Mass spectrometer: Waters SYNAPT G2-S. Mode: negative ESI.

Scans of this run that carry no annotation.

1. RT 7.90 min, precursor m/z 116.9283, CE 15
83.9314;13.7, 99.9235;94.6, 99.9269;100.0, 100.9264;32.0, 116.9277;76.1

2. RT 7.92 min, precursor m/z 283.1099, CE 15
131.8978;4.8, 149.9069;4.5, 187.0944;4.4, 235.2495;3.7, 251.0461;42.4, 252.0462;4.6, 253.0545;3.8, 255.0645;3.9, 267.0778;100.0, 267.1421;3.8
268.0817;10.1, 269.0840;8.3, 279.1451;5.8, 283.1092;89.9

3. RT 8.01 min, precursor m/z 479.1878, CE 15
85.0633;23.1, 112.9862;29.2, 113.8445;23.1, 140.9453;24.6, 187.0020;46.1, 221.1354;24.6, 234.8310;35.4, 235.8317;30.8, 254.8329;24.6, 261.8517;35.4
282.2170;100.0, 374.2791;24.6, 436.3326;81.5, 470.1792;49.2

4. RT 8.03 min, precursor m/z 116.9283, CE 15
55.9464;10.4, 85.1134;5.9, 96.8559;5.2, 99.9252;100.0, 111.8805;11.8, 116.9268;20.5, 116.9307;6.5

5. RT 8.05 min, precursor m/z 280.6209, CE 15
93.9721;76.8, 96.9604;81.5, 97.9600;70.4, 99.9241;63.0, 132.0397;96.3, 153.1568;59.3, 161.9070;96.3, 173.9949;66.7, 176.9806;100.0, 179.9449;74.1
206.0804;77.8, 235.2433;77.8, 251.0449;96.3, 253.9538;55.6

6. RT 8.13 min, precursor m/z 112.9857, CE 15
83.9299;6.8, 99.7702;7.9, 99.9254;100.0

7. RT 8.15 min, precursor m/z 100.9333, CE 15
85.9288;100.0

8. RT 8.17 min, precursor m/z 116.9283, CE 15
59.0422;17.3, 80.9122;5.8, 99.9264;100.0, 100.1111;10.4, 100.9259;14.6, 103.0726;13.4, 116.9290;33.8

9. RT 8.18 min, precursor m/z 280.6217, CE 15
79.9581;12.8, 96.9614;100.0, 116.9203;11.2, 171.8691;13.6, 177.0238;20.0, 197.0271;15.2, 200.8541;12.0, 218.0141;13.6, 246.0790;17.6, 267.0812;48.0

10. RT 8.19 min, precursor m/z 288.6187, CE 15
79.9551;100.0, 96.9598;28.9, 99.9260;44.4, 100.9307;21.1, 151.9109;26.7, 195.8593;44.4, 195.8876;24.4, 200.9954;18.9, 243.1979;35.5

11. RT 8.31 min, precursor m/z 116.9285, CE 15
57.9011;15.2, 67.0303;10.1, 76.0342;32.9, 77.9718;17.7, 79.8708;12.0, 90.8913;12.7, 99.9253;91.5, 100.8666;14.6, 100.9233;12.7, 101.9968;11.1
111.0981;15.2, 116.9283;100.0

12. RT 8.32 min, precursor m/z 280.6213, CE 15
124.0070;100.0, 143.8989;35.6, 181.0517;44.1, 207.7769;32.2, 211.9948;39.0, 253.0543;88.1, 264.9209;35.6, 269.0870;49.1, 270.0909;57.6

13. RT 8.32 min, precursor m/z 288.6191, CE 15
93.0356;64.0, 96.9582;100.0, 99.9237;90.3, 100.9332;59.9, 106.9804;51.6, 136.8604;51.6

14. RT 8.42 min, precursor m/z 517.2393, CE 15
73.0306;41.2, 100.9354;100.0, 156.8894;79.4, 187.8663;73.5, 236.8265;44.1, 250.9242;79.4, 271.7931;50.0, 325.2056;58.8, 381.2266;61.8, 388.7458;50.0
445.7743;94.1

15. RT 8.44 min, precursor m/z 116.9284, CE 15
64.0157;4.8, 65.9660;12.4, 99.9264;100.0, 100.0606;4.2, 100.9253;33.8, 104.1430;4.2, 114.0449;7.3, 116.9270;24.9, 116.9306;8.5

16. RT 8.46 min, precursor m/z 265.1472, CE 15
96.9595;57.2, 116.8931;16.8, 175.9063;15.1, 254.2024;45.7, 265.1447;100.0

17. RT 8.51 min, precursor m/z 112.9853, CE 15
99.9254;100.0

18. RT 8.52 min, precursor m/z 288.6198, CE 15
96.9601;100.0, 144.0607;51.7, 170.8641;34.5, 190.0119;51.7, 226.8299;25.9, 245.0574;65.5, 245.1193;32.8

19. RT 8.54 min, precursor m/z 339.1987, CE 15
117.0587;13.2, 118.0214;9.9, 172.0022;10.2, 183.0103;58.4, 184.0156;8.1, 184.0231;11.1, 197.0218;9.9, 197.0280;53.9, 198.0262;17.7, 198.0336;12.2
249.1827;8.2, 254.0914;14.1, 302.0302;9.9, 339.1966;100.0

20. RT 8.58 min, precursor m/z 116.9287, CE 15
58.0196;7.9, 60.9511;7.0, 81.0044;6.6, 88.0704;5.7, 99.9265;100.0, 100.0217;11.7, 100.0503;4.7, 100.9256;5.1, 114.8531;5.3, 116.9283;22.2

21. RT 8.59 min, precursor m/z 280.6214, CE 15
71.9427;31.0, 79.9572;46.2, 96.9601;100.0, 99.9276;33.8, 136.1152;31.0, 145.9140;54.9, 152.0567;47.9, 159.8930;54.9, 184.0209;36.6, 197.0309;59.1
264.0903;21.1, 267.0744;36.6

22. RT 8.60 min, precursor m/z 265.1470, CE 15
79.9577;21.1, 95.9513;25.2, 96.9600;100.0, 140.9111;34.8, 188.0299;27.4, 205.9333;27.4, 220.0950;23.2, 232.8302;15.8, 248.8229;48.5

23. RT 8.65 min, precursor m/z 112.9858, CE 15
99.9257;100.0, 100.1285;7.9

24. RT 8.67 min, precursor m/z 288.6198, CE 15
58.7171;100.0, 96.9596;57.4, 184.0535;40.7, 243.8275;53.7

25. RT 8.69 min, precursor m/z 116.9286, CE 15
50.9063;8.2, 65.9229;6.2, 69.0064;64.8, 76.9303;15.2, 77.0288;11.5, 97.0221;19.7, 99.9258;100.0, 100.9245;6.2, 101.9262;42.3, 106.8884;6.6
109.8886;8.6, 116.9297;19.3

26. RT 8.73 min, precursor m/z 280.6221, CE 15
96.9595;67.1, 158.8870;27.3, 159.8950;64.4, 183.0109;100.0, 185.0143;23.3, 207.0577;75.3, 236.1729;72.6, 267.0813;41.1, 269.0979;23.3

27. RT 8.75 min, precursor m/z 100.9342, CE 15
86.1246;100.0

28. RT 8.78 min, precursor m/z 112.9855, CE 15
51.9741;14.8, 87.0837;15.0, 89.8904;20.0, 97.9303;44.0, 99.9259;100.0

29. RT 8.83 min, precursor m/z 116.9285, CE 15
52.9991;11.2, 59.9265;14.2, 61.9487;6.2, 88.0149;27.7, 90.0065;17.7, 91.9758;7.6, 99.9255;100.0, 100.9250;31.8, 101.9240;15.4, 112.0742;7.7
116.9270;16.7, 116.9300;32.6

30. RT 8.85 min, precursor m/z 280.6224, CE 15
118.9311;36.4, 159.8888;72.9, 183.0119;96.3, 183.8546;46.9, 205.9706;96.3, 251.0465;36.4, 253.2173;70.3, 267.0745;27.4, 267.0821;100.0

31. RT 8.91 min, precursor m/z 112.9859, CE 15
55.0510;6.1, 66.0854;17.2, 79.9335;5.4, 90.0214;11.1, 97.9293;9.1, 99.9265;100.0, 110.0492;9.1, 111.1233;6.4

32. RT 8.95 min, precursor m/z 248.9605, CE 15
93.0361;100.0, 196.0560;58.8, 207.0180;50.0, 210.1953;61.8, 214.8782;76.5

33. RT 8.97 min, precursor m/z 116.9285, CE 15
52.9543;5.7, 78.0615;6.8, 92.0547;5.7, 99.9258;100.0, 100.9243;8.3, 116.9291;44.0

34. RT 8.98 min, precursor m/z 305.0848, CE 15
96.9604;37.5, 104.9274;23.1, 109.9650;45.2, 130.9666;37.5, 184.1793;38.5, 187.8259;20.2, 208.8621;16.3, 222.0121;28.9, 238.8324;16.3, 239.8370;56.7
258.8031;21.2, 289.0520;21.2, 294.1620;23.1, 305.0879;100.0

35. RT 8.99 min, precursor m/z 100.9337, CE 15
83.9306;100.0, 84.1163;80.8, 97.7087;57.7

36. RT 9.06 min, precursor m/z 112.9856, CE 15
72.8626;20.4, 97.9315;11.7, 98.1716;9.5, 99.9255;100.0

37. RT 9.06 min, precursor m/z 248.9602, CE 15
115.0787;30.6, 116.9309;100.0, 146.0484;34.0, 206.9694;55.1, 230.8340;38.8

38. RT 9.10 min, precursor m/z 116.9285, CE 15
53.8963;3.5, 69.8875;6.4, 79.9981;6.8, 99.9256;100.0, 100.9265;18.1, 101.0235;9.7, 101.9235;4.5, 105.9745;4.0, 116.9276;22.9

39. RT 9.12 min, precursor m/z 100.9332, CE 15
69.0593;100.0

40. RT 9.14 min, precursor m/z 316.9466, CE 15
131.0616;69.0, 138.8900;42.4, 159.8933;100.0, 189.8745;69.7, 199.8484;78.8, 210.8796;51.5, 237.9534;90.9, 254.7878;87.9, 271.2260;72.7

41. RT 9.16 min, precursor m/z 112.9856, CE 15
50.0457;13.8, 57.0675;11.5, 61.0726;7.6, 62.0305;6.5, 73.0184;9.5, 77.0803;12.0, 88.0750;17.1, 99.9257;100.0, 105.0852;12.0

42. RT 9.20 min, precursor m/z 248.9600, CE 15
70.3393;57.1, 167.0597;75.0, 167.0798;57.1, 230.8277;100.0

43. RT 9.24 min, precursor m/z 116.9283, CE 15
50.0507;15.5, 54.9037;13.5, 67.0696;16.9, 70.0822;10.1, 75.9047;21.0, 99.9251;100.0, 100.9237;16.9, 116.9269;24.4

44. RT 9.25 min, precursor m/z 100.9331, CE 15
97.9205;99.8, 100.9330;100.0

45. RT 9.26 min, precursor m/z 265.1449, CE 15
79.9580;11.9, 96.9610;48.3, 135.0329;9.4, 147.8929;9.0, 150.9031;6.5, 216.9870;6.5, 224.0689;9.0, 226.0649;12.3, 251.0460;13.9, 265.1481;100.0

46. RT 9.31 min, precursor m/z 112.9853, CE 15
90.8900;20.6, 97.9296;23.4, 99.9211;51.3, 99.9251;100.0

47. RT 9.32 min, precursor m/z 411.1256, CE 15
102.9527;36.1, 138.9109;43.4, 145.9436;100.0, 167.8630;43.4, 237.9634;37.4, 253.8459;21.7, 325.8016;26.5, 326.1915;21.7, 349.1166;32.5, 356.1118;22.9
366.2191;48.2, 382.2041;24.1, 393.1186;61.4, 394.1181;43.4

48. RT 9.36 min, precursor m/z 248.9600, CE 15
75.9602;75.0, 116.9297;50.0, 161.2294;100.0, 166.5383;50.0, 188.0129;68.8

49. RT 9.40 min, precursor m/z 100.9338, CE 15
67.5017;40.9, 73.1557;66.2, 100.9330;100.0

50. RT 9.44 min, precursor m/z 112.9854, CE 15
55.9420;6.5, 56.9667;14.4, 57.9937;18.3, 60.0783;14.0, 68.0217;8.2, 72.9948;7.4, 74.9324;11.3, 90.9638;10.3, 92.9698;6.5, 93.9889;14.8
99.9250;100.0, 99.9294;27.0, 103.8616;6.5

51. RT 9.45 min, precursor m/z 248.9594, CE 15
99.9231;45.6, 116.9280;61.5, 169.0417;41.0, 219.1058;59.0, 220.2267;100.0

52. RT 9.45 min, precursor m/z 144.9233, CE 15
59.5155;80.0, 100.9335;100.0

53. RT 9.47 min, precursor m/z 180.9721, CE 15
116.9285;100.0, 144.9435;69.2

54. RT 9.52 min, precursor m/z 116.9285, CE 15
52.0043;13.6, 59.0752;21.6, 83.0926;11.1, 90.0509;43.8, 90.9015;22.8, 99.0010;17.3, 99.0545;10.5, 99.9262;85.1, 99.9295;21.1, 100.1244;12.7
101.0081;13.0, 101.9241;18.5, 111.1285;17.3, 116.9286;100.0

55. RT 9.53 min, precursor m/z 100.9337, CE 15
99.9241;100.0

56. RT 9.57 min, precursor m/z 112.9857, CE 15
69.9048;8.8, 87.0372;4.5, 87.8655;5.8, 87.9298;3.5, 96.8664;7.1, 99.9258;100.0, 101.0212;5.6

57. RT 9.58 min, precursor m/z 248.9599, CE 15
100.9332;100.0, 155.9467;22.6, 159.8917;64.4, 182.1130;42.0, 206.1651;46.8, 233.1224;27.3, 234.1148;29.1

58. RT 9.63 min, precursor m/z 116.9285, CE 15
56.9196;6.0, 71.9408;7.0, 71.9872;11.1, 90.0453;23.6, 91.9236;6.3, 97.1004;10.4, 98.8635;13.6, 99.9261;100.0, 99.9899;8.0, 100.9249;24.9
101.9251;17.6, 112.8769;14.4, 116.9280;51.6

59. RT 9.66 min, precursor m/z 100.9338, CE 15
58.2619;100.0, 100.9322;76.1

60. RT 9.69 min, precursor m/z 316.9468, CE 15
70.9577;57.8, 99.9246;76.9, 117.1004;38.5, 118.9228;43.4, 178.8937;38.5, 194.9030;41.0, 202.8311;46.1, 218.0577;46.1, 258.9834;46.1, 261.1023;64.1
293.1411;100.0
